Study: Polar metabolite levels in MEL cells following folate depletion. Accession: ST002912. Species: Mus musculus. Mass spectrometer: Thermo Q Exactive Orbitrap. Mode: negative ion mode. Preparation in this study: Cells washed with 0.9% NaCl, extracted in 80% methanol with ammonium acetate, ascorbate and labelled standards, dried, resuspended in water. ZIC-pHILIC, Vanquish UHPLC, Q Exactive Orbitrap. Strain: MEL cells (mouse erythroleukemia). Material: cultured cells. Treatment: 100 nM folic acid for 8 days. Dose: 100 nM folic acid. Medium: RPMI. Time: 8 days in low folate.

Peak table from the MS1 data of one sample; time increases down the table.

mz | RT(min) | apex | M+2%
202.953 | 19.17 | 2.3e5 | -
79.864 | 19.17 | 2.2e5 | -
384.877 | 19.17 | 2.2e5 | -
450.843 | 19.17 | 2.1e5 | -
966.685 | 19.17 | 1.9e5 | -
387.880 | 19.17 | 1.8e5 | -
293.920 | 19.17 | 1.7e5 | -
720.771 | 19.17 | 1.6e5 | -
402.885 | 19.17 | 1.5e5 | -
87.973 | 19.17 | 1.4e5 | -
93.861 | 19.17 | 1.3e5 | -
399.885 | 19.17 | 8.6e4 | -
408.885 | 19.19 | 5.2e5 | -
860.388 | 19.19 | 4.6e5 | -
548.830 | 19.19 | 3.5e5 | -
419.868 | 19.19 | 3.3e5 | -
489.855 | 19.19 | 3.2e5 | -
979.683 | 19.19 | 2.7e5 | -
898.711 | 19.19 | 2.5e5 | -
124.002 | 19.19 | 2.4e5 | -
189.025 | 19.19 | 2.3e5 | -
478.859 | 19.19 | 2.3e5 | -
76.200 | 19.19 | 2.2e5 | -
984.180 | 19.19 | 2.2e5 | -
70.313 | 19.19 | 2.0e5 | -
383.890 | 19.19 | 1.9e5 | -
183.985 | 19.19 | 1.8e5 | -
73.978 | 19.19 | 1.8e5 | -
472.850 | 19.19 | 1.7e5 | -
82.086 | 19.19 | 1.5e5 | -
401.136 | 19.19 | 1.2e5 | -
401.082 | 19.19 | 1.1e5 | -
73.727 | 19.19 | 1.0e5 | -
97.525 | 19.19 | 8.8e4 | -
400.842 | 19.22 | 5.3e5 | -
878.216 | 19.22 | 5.2e5 | -
246.943 | 19.22 | 5.2e5 | -
102.990 | 19.22 | 5.1e5 | -
122.972 | 19.22 | 4.5e5 | -
754.424 | 19.22 | 4.2e5 | -
